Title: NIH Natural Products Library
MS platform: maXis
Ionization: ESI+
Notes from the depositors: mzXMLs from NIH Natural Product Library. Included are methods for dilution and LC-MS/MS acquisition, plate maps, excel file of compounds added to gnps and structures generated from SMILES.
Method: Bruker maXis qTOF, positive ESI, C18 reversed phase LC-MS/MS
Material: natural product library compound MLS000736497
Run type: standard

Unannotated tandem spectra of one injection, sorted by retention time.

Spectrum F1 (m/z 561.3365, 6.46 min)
[128.9551] 72
[163.0754] 100
[212.9881] 46
[220.9316] 46
[238.1385] 82
[257.0585] 68
[271.0075] 61
[278.1169] 44
[281.1819] 72
[301.1497] 68
[331.1657] 100
[342.7676] 40
[360.2050] 84
[362.8462] 40
[371.1514] 49
[372.1624] 68
[382.1762] 68
[387.2036] 40
[410.0116] 53
[413.1851] 63
[418.2978] 30
[425.2093] 61
[429.2234] 44
[461.3866] 74
[486.2056] 47
[493.7825] 63
[499.2902] 63
[519.3834] 61
[522.3174] 51
[526.8161] 72
[536.0742] 47
[539.0040] 28
[558.4052] 32
[559.3743] 67
[559.4261] 28

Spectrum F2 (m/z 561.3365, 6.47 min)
[99.0458] 12
[111.0476] 10
[172.8649] 8
[181.0454] 9
[181.9481] 7
[193.1454] 8
[209.9724] 7
[210.0791] 10
[226.9501] 10
[233.0982] 8
[252.8607] 7
[290.1657] 7
[292.1659] 8
[293.1698] 100
[294.0841] 13
[294.1757] 25
[295.1943] 10
[306.2302] 12
[314.2783] 7
[348.7511] 9
[351.2941] 10
[357.1520] 7
[383.2622] 8
[392.8077] 7
[438.8627] 8
[439.7470] 7
[459.4861] 11
[466.1735] 7
[470.2903] 10
[476.1389] 7
[479.8285] 7
[525.3370] 9
[527.2682] 8
[527.5012] 12
[528.1688] 14
[557.9018] 10

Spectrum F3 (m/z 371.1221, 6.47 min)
[130.9810] 16
[143.9147] 10
[144.1775] 17
[165.1710] 15
[197.0089] 17
[221.1859] 10
[247.9888] 2
[255.1570] 18
[255.2842] 15
[256.3070] 26
[257.2998] 24
[257.9589] 19
[275.2765] 18
[287.9563] 22
[293.1736] 18
[298.7214] 2
[321.0886] 16
[325.3390] 23
[368.1535] 15
[368.4211] 100
[368.8182] 3
[369.2540] 16
[369.4247] 61

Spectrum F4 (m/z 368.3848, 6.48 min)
[105.0696] 46
[115.1170] 44
[121.0593] 29
[121.1097] 32
[123.0358] 28
[132.0674] 44
[142.1511] 29
[142.9447] 22
[144.1727] 12
[146.0329] 26
[147.0013] 33
[148.1012] 38
[153.0953] 37
[156.1784] 31
[163.1439] 30
[168.0015] 33
[227.8624] 21
[254.2858] 64
[256.2928] 100
[257.3009] 28
[318.9632] 28
[319.0876] 9
[324.3214] 36
[325.3390] 26
[343.2319] 31
[348.8180] 28
[348.9593] 41
[365.0100] 17

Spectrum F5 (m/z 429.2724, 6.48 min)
[102.0963] 82
[120.9893] 63
[149.1347] 71
[159.0872] 34
[288.9162] 100
[301.0045] 9
[310.2868] 57
[311.2988] 52
[312.3163] 43
[313.1328] 34
[323.2318] 71
[325.2636] 61
[331.2162] 64
[339.1003] 59
[353.3411] 80
[359.1066] 57
[362.2776] 57
[367.1880] 59
[371.1647] 55
[384.3968] 27
[385.1776] 66
[389.1599] 61
[398.2180] 82
[399.1279] 75
[400.1424] 61
[412.1823] 75
[427.2999] 34

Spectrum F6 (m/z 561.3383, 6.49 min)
[150.0378] 6
[181.2348] 8
[182.0824] 7
[203.0631] 6
[209.0852] 8
[253.0665] 8
[258.8163] 6
[289.1477] 10
[293.1706] 100
[294.1745] 26
[294.3368] 6
[295.1978] 9
[318.8531] 8
[319.0414] 9
[319.2619] 7
[333.9201] 7
[342.9407] 7
[349.0894] 7
[376.7643] 8
[388.3517] 7
[424.7574] 6
[465.2503] 7
[488.9651] 7
[496.1245] 5
[500.1843] 8
[510.4105] 7
[525.3781] 9
[541.9186] 6
[554.5273] 8
[557.9959] 7
[558.2827] 6
[559.3600] 6

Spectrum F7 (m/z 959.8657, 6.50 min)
[224.0335] 28
[285.7756] 25
[318.8886] 31
[324.1592] 26
[329.2454] 34
[345.2369] 23
[355.2028] 22
[362.1414] 44
[367.9627] 30
[369.2197] 25
[371.1533] 100
[372.1739] 23
[448.3101] 32
[449.2207] 26
[458.8977] 40
[461.3052] 29
[526.1174] 30
[531.2652] 27
[533.8232] 31
[551.1255] 23
[557.3051] 19
[567.8026] 21
[585.0457] 33
[591.4023] 22
[608.4673] 26
[617.9637] 24
[685.7203] 26
[735.8836] 25
[771.2487] 27
[789.2761] 21
[815.7950] 31
[844.7870] 39
[911.8336] 43
[934.9218] 20
[937.7900] 22
[955.5775] 25

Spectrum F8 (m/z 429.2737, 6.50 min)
[133.0848] 34
[138.9824] 22
[151.1416] 8
[197.0537] 21
[231.1517] 29
[311.2915] 100
[312.2988] 28
[353.2963] 28
[371.1578] 22
[372.1854] 29
[372.8575] 39
[411.2697] 24
[426.4283] 28
[429.2728] 23

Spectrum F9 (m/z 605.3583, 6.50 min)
[121.0940] 64
[132.9907] 73
[210.9078] 53
[211.9350] 62
[230.9006] 74
[240.9104] 70
[265.9629] 55
[293.1737] 94
[295.2046] 56
[306.1432] 15
[329.2382] 53
[331.2236] 56
[331.3467] 21
[333.1496] 52
[333.1968] 55
[335.2014] 21
[337.1157] 71
[340.1970] 24
[341.0527] 59
[342.8781] 50
[343.0992] 56
[343.1324] 50
[372.0088] 44
[388.7950] 35
[450.2209] 33
[462.3274] 41
[506.9051] 42
[517.3669] 49
[520.3134] 64
[528.2238] 38
[530.7607] 33
[565.1169] 45
[598.4796] 27
[601.2286] 30
[601.6825] 35
[603.4048] 100

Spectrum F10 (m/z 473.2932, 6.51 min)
[116.0499] 57
[116.1271] 15
[128.9506] 52
[135.0018] 68
[145.0175] 92
[151.0682] 43
[160.9980] 72
[167.1437] 95
[183.8563] 63
[199.0899] 72
[200.0620] 72
[202.0746] 92
[205.9803] 67
[223.1586] 70
[255.8760] 23
[267.1228] 95
[272.2702] 15
[284.1194] 8
[348.2051] 100
[348.3388] 13
[357.1408] 52
[371.1610] 57
[382.8378] 8
[390.4330] 73
[409.3026] 47
[435.5256] 60
[451.9885] 48
[465.7483] 33
[471.3311] 70

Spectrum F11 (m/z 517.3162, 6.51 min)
[123.0624] 73
[135.0042] 65
[144.9863] 81
[170.1052] 60
[181.0607] 65
[208.9471] 73
[214.1805] 75
[225.0325] 81
[285.9641] 54
[286.7892] 67
[290.3150] 87
[297.3559] 73
[304.0403] 92
[315.0586] 90
[316.9690] 65
[321.9344] 83
[342.2667] 87
[355.8971] 56
[371.1775] 83
[371.7629] 88
[374.1499] 65
[377.4175] 56
[389.2426] 60
[409.9310] 75
[411.1084] 60
[428.4033] 75
[432.3088] 79
[441.3094] 67
[442.3175] 62
[447.2827] 98
[477.3471] 56
[493.0001] 63
[497.2867] 62
[509.3366] 100
[514.4200] 71
[515.0340] 62

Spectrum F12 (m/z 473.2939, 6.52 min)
[107.0823] 63
[132.9977] 54
[135.0018] 68
[137.1026] 58
[146.9700] 80
[149.0570] 71
[158.1498] 63
[161.0183] 64
[181.8784] 100
[186.0486] 58
[201.1591] 61
[202.0549] 56
[215.0610] 56
[228.1931] 68
[246.0560] 66
[254.9696] 41
[274.9795] 71
[284.7068] 59
[284.8949] 61
[288.0307] 53
[309.7788] 66
[323.2248] 41
[331.2381] 71
[337.1974] 90
[353.9063] 54
[387.1965] 44
[418.2733] 41
[418.9167] 75
[439.9976] 85
[464.8427] 66
[469.7124] 51
[471.1065] 71
[473.2912] 76

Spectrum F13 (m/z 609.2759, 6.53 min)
[107.9676] 55
[111.0414] 64
[137.0630] 43
[160.0828] 40
[174.1259] 48
[209.1082] 35
[243.1179] 64
[255.2430] 45
[279.0602] 16
[283.2614] 52
[337.1061] 48
[339.2983] 55
[341.2366] 52
[342.8524] 68
[371.1687] 19
[372.1701] 39
[391.1452] 49
[407.2760] 40
[438.2586] 40
[467.2701] 21
[475.0932] 47
[492.2271] 55
[497.8815] 52
[525.2916] 59
[537.2820] 51
[547.2874] 45
[559.5579] 32
[571.3743] 59
[589.4682] 56
[593.9412] 31
[604.6983] 36
[606.4166] 100
[607.3635] 40
[607.4000] 31

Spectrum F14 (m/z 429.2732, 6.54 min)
[128.0595] 28
[137.1305] 29
[146.9193] 30
[157.0057] 13
[167.0703] 32
[203.1767] 22
[207.1216] 20
[207.1416] 41
[208.9759] 24
[218.1921] 33
[224.0961] 17
[257.0330] 21
[309.2711] 16
[311.2964] 33
[312.2893] 100
[312.3903] 9
[313.1998] 22
[324.3348] 19
[325.3284] 30
[340.3622] 26
[349.6550] 25
[371.1573] 25
[385.1621] 23
[387.0078] 29
[388.6539] 22
[411.1770] 22
[419.5034] 24
[427.2960] 21

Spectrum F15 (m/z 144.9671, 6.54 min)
[103.9385] 14
[103.9547] 43
[121.9691] 100
[123.9492] 44
[123.9675] 55

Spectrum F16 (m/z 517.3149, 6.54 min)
[134.9949] 75
[175.1278] 100
[184.8886] 49
[198.9552] 58
[202.9725] 78
[213.0084] 56
[216.1012] 44
[218.9247] 69
[220.9612] 62
[229.2555] 60
[241.1948] 56
[252.1272] 56
[266.0376] 31
[267.0904] 64
[277.0790] 87
[286.1930] 69
[286.2166] 45
[295.1466] 44
[311.2903] 80
[313.2209] 78
[331.2164] 51
[343.2800] 96
[369.6826] 51
[371.1458] 56
[372.3199] 24
[378.8145] 44
[385.1895] 56
[389.2386] 56
[400.1466] 87
[429.2193] 93
[435.7832] 31
[473.8664] 24
[508.6138] 49
[515.4229] 69

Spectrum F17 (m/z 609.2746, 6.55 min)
[177.1086] 94
[209.1284] 74
[233.1044] 70
[273.9772] 79
[283.2614] 100
[310.3045] 72
[315.1469] 60
[330.2320] 94
[334.1966] 72
[337.0952] 81
[339.2874] 100
[355.1579] 70
[361.1613] 40
[367.9284] 36
[371.1611] 62
[371.2608] 81
[384.0693] 79
[389.2072] 23
[393.1906] 72
[450.0564] 47
[453.0123] 77
[475.1930] 49
[476.1175] 40
[497.3133] 55
[516.7336] 96
[545.3942] 62
[579.3749] 68
[588.4058] 79
[605.4179] 64
[606.4277] 72
[607.2703] 91
[607.3586] 53
[607.4410] 57

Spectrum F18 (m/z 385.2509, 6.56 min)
[107.0844] 19
[109.0644] 63
[110.0642] 48
[126.0586] 18
[152.9871] 75
[153.0585] 27
[168.1435] 46
[181.0521] 82
[199.0619] 49
[223.1171] 57
[230.0880] 70
[230.1604] 22
[324.3242] 39
[327.1653] 100
[328.2136] 51
[332.2096] 57
[332.2350] 13
[347.8929] 64
[369.2887] 49
[383.2742] 37
[383.4301] 16

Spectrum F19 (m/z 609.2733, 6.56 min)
[191.1015] 41
[208.0994] 74
[226.9532] 39
[255.2399] 65
[287.1162] 72
[299.0674] 67
[299.7148] 76
[301.9377] 52
[324.2095] 63
[324.9839] 63
[342.2779] 67
[343.2063] 52
[345.1594] 54
[355.3455] 61
[357.8634] 65
[367.7376] 78
[371.1530] 46
[389.2466] 63
[401.8204] 87
[453.2454] 65
[460.2930] 76
[462.4431] 69
[471.3054] 37
[530.2109] 63
[540.8445] 70
[592.3807] 50
[602.9918] 35
[603.1041] 33
[605.4166] 100
[606.4181] 52
[607.0056] 48
[607.3270] 52
[607.4127] 37

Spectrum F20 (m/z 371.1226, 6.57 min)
[103.0558] 54
[152.0704] 27
[160.8416] 31
[165.0944] 41
[187.1469] 34
[239.8892] 31
[256.2997] 12
[324.3242] 19
[326.1869] 26
[333.2006] 21
[359.2426] 27
[368.4228] 100
[369.1663] 38
[369.4297] 66

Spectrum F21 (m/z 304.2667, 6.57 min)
[104.9799] 100
[156.9758] 79
[212.2392] 89
[289.1634] 51

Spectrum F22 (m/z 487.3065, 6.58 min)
[107.0865] 32
[149.0522] 59
[181.7818] 73
[185.1269] 73
[193.0875] 45
[241.9836] 45
[243.2793] 45
[249.0588] 8
[300.8908] 18
[312.2989] 61
[313.2140] 23
[371.1803] 47
[379.1361] 53
[381.2004] 17
[381.2431] 35
[383.1529] 100
[401.1885] 55
[423.2455] 64
[472.7755] 48
[473.2039] 50
[482.8546] 24
[485.3416] 59

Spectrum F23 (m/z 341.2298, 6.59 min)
[107.0680] 86
[192.9659] 71
[307.9847] 100

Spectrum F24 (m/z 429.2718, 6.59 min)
[104.0989] 61
[111.0498] 61
[156.9908] 39
[158.9568] 41
[161.1270] 51
[173.0797] 43
[183.0344] 42
[194.1120] 73
[222.9032] 34
[226.9473] 54
[255.0460] 52
[311.2933] 100
[313.1295] 35
[313.2986] 58
[318.1012] 49
[325.1204] 51
[345.1780] 43
[360.1561] 30
[362.2856] 63
[381.3831] 49
[410.1005] 43
[411.4395] 67

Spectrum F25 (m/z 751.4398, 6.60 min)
[175.0358] 75
[196.9840] 60
[200.9420] 60
[249.9013] 71
[250.1908] 100
[282.0069] 73
[287.2040] 62
[297.9191] 60
[300.2078] 98
[303.9155] 96
[326.8271] 71
[344.2210] 75
[351.1750] 67
[363.0056] 60
[397.0715] 58
[400.1070] 58
[402.2953] 60
[406.2246] 56
[407.2361] 58
[412.7849] 81
[429.1989] 75
[452.2462] 58
[465.3794] 58
[466.2169] 71
[469.3418] 85
[478.2435] 58
[479.2711] 63
[482.2208] 81
[536.3186] 79
[568.1207] 94
[580.8514] 60
[598.9719] 67
[691.3344] 67
[722.4390] 54
[727.8354] 87
[749.5078] 77

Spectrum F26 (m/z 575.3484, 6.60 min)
[107.9698] 72
[177.0875] 59
[207.0529] 65
[233.0072] 56
[262.8469] 91
[277.0692] 78
[284.2605] 74
[290.9870] 22
[301.1464] 85
[331.1623] 67
[349.2347] 100
[352.1043] 100
[371.1613] 56
[372.1664] 56
[374.1463] 81
[381.0606] 57
[386.7770] 19
[457.9138] 70
[529.3041] 67
[572.5740] 17
[573.3486] 61
[573.3981] 20
[573.4362] 70

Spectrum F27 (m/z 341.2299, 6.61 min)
[134.9626] 79
[138.0667] 57
[148.9915] 100
[166.9791] 62
[172.9854] 46
[207.0128] 66
[240.2191] 49
[257.2723] 56
[266.9798] 53
[277.0890] 47
[305.1309] 94

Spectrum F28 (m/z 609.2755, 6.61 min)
[127.8907] 65
[128.9574] 63
[129.1269] 84
[140.1392] 82
[149.0449] 84
[156.0670] 100
[161.2078] 98
[217.0648] 65
[219.0808] 71
[234.0990] 65
[291.9790] 88
[296.1937] 86
[301.1393] 65
[301.2119] 92
[312.9006] 57
[321.2386] 63
[333.1715] 75
[387.3289] 61
[388.1323] 80
[419.2915] 57
[431.7959] 80
[441.1965] 98
[459.1963] 51
[460.3954] 53
[469.7987] 82
[508.0171] 90
[542.8503] 94
[548.0839] 63
[553.5485] 78
[599.3614] 73
[606.1919] 63
[606.3046] 84
[606.4222] 67
[606.5104] 55
[606.9663] 55
[607.3313] 53

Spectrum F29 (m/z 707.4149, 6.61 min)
[107.9635] 75
[145.1350] 45
[226.9502] 95
[263.9611] 33
[269.8621] 53
[297.2530] 60
[312.2532] 63
[323.3536] 75
[327.9288] 63
[331.1694] 43
[348.1384] 53
[365.0901] 73
[371.1614] 100
[385.1778] 67
[386.1783] 50
[395.2770] 60
[409.1458] 68
[410.1567] 82
[433.1078] 70
[439.1382] 47
[442.2798] 67
[442.7487] 42
[446.1555] 95
[452.4873] 47
[453.3513] 63
[460.2502] 55
[479.1403] 77
[542.0902] 65
[575.5014] 45
[595.4797] 38
[595.9946] 45
[599.9803] 33
[632.6641] 42
[641.4846] 65
[671.4335] 57
[705.4973] 45

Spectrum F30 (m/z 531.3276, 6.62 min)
[104.9982] 78
[138.0480] 70
[165.0816] 74
[177.1279] 85
[192.0794] 91
[205.1843] 76
[215.0727] 69
[216.9270] 69
[225.1042] 74
[228.1270] 50
[229.9974] 50
[236.1680] 59
[237.1477] 26
[240.0187] 37
[241.0187] 24
[247.0935] 100
[247.2405] 48
[252.9748] 89
[253.8111] 35
[276.7910] 24
[309.2012] 56
[309.2432] 61
[323.2212] 48
[335.2234] 70
[342.2594] 63
[355.3117] 74
[361.9067] 56
[366.3041] 85
[371.1534] 80
[372.1663] 57
[380.2801] 26
[385.1700] 57
[427.5182] 59
[463.2823] 63
[469.2769] 43
[529.3818] 41

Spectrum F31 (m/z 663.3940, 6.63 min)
[162.1440] 80
[162.9052] 77
[168.1771] 64
[194.1896] 96
[202.2077] 54
[204.0798] 57
[216.9036] 55
[220.9346] 66
[226.1355] 68
[240.8889] 71
[247.2093] 71
[252.8830] 79
[283.0974] 64
[295.2150] 68
[297.2427] 80
[307.1296] 73
[309.1994] 84
[311.2834] 57
[327.2337] 70
[335.1214] 71
[355.9610] 54
[357.1522] 64
[366.1518] 77
[377.1801] 64
[385.1810] 57
[389.2662] 66
[390.7125] 54
[392.2205] 54
[447.3543] 86
[470.2604] 63
[481.2485] 100
[570.1193] 75
[581.3550] 61
[619.3895] 77
[647.8006] 63
[660.3259] 82

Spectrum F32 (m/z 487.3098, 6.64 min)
[107.9677] 73
[128.9529] 69
[149.0085] 81
[153.0560] 100
[175.0462] 60
[178.0182] 69
[189.0849] 46
[204.0997] 98
[276.1986] 52
[292.1592] 94
[337.8922] 33
[343.2505] 23
[362.7136] 67
[377.3480] 54
[401.1744] 65
[419.1897] 54
[427.4154] 77
[442.1837] 75
[484.9033] 54
[485.2108] 60
[487.3061] 62

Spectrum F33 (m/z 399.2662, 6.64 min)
[157.9322] 44
[163.0068] 69
[224.0782] 80
[226.1265] 91
[237.1783] 76
[284.1129] 51
[286.1627] 78
[299.9870] 100
[324.2525] 53
[326.1006] 96

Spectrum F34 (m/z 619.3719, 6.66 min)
[191.9858] 82
[200.9505] 77
[208.0192] 62
[237.9729] 52
[252.8136] 57
[255.0779] 75
[268.2693] 55
[292.7963] 63
[301.1396] 63
[312.0565] 82
[314.8399] 53
[317.1606] 63
[338.2437] 57
[341.6524] 58
[349.2349] 78
[350.2025] 57
[359.2466] 58
[371.1652] 62
[376.2384] 65
[386.4328] 55
[393.0015] 62
[395.9739] 83
[414.9105] 100
[441.2888] 57
[444.2368] 68
[465.0919] 48
[498.3883] 53
[500.3539] 55
[554.7060] 68
[582.8918] 65
[584.1370] 50
[605.6535] 83
[609.0228] 57
[614.8466] 58
[617.1696] 65
[617.4178] 50

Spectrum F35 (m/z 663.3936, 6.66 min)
[107.9657] 76
[128.9507] 71
[210.9254] 76
[239.0363] 100
[255.7744] 58
[264.1255] 73
[269.9800] 89
[303.1806] 53
[307.1995] 55
[311.2485] 64
[321.9026] 73
[346.6994] 75
[347.1479] 55
[372.1589] 51
[375.2173] 47
[376.2305] 80
[377.2516] 71
[379.2371] 62
[381.2900] 62
[385.2289] 89
[389.2311] 53
[391.0038] 58
[395.9264] 56
[413.2259] 47
[424.3150] 47
[439.1802] 60
[486.1534] 75
[487.2246] 73
[495.4205] 64
[520.0235] 67
[539.3695] 85
[550.5750] 73
[603.3245] 60
[616.6145] 60
[634.4779] 95
[661.4211] 60

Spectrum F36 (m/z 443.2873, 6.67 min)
[115.0808] 66
[128.0686] 78
[130.8560] 100
[133.0666] 94
[176.2253] 52
[181.1251] 72
[192.0327] 60
[230.0277] 60
[262.1537] 86
[311.2976] 58
[313.2987] 62
[327.1907] 64
[373.2692] 36
[377.2306] 74
[394.4389] 64

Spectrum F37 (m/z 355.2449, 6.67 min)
[99.0589] 48
[131.0883] 33
[133.8598] 5
[134.0971] 100
[136.1139] 44
[137.0969] 49
[151.8595] 46
[155.1015] 38
[164.1013] 40
[182.1121] 38
[200.1248] 44
[222.9062] 38
[338.3425] 33

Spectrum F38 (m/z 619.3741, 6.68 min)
[128.9551] 86
[151.9722] 57
[180.9697] 41
[191.2198] 100
[221.9711] 55
[226.9592] 57
[240.9630] 67
[250.9846] 53
[253.9094] 82
[257.1351] 80
[259.2392] 73
[283.1141] 80
[308.1837] 63
[320.2370] 76
[324.0554] 84
[329.2383] 53
[335.2124] 73
[349.8783] 63
[353.8689] 43
[369.2504] 53
[408.2928] 47
[411.2497] 98
[413.9824] 84
[425.9190] 61
[436.2279] 63
[437.2369] 63
[443.0503] 47
[518.5629] 43
[532.7020] 78
[533.3683] 53
[534.2925] 49
[583.1893] 39
[605.3739] 41
[613.5047] 80
[613.6970] 35
[616.4312] 67

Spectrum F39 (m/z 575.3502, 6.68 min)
[121.0988] 36
[187.0897] 64
[189.0903] 100
[243.9440] 68
[252.1145] 93
[263.8932] 59
[284.2336] 66
[284.2839] 52
[298.0461] 41
[327.3416] 43
[331.7781] 43
[383.4651] 34
[385.9789] 71
[389.8475] 77
[393.1946] 79
[407.1637] 55
[424.2655] 93
[427.8104] 45
[431.4445] 84
[444.3246] 45
[467.2024] 34
[490.3657] 34
[517.3853] 91
[541.8492] 62
[562.3718] 36
[565.2875] 62
[567.9734] 32
[573.3801] 73
[573.4517] 95
[573.4980] 71

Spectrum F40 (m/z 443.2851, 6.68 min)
[109.1267] 92
[137.1562] 92
[152.0434] 81
[171.0409] 77
[203.0717] 29
[209.1802] 52
[214.9880] 60
[233.1499] 100
[236.0701] 88
[279.2331] 58
[288.2672] 37
[338.1337] 23
[355.3455] 58
[372.1432] 83
[376.2470] 87
[380.2141] 56
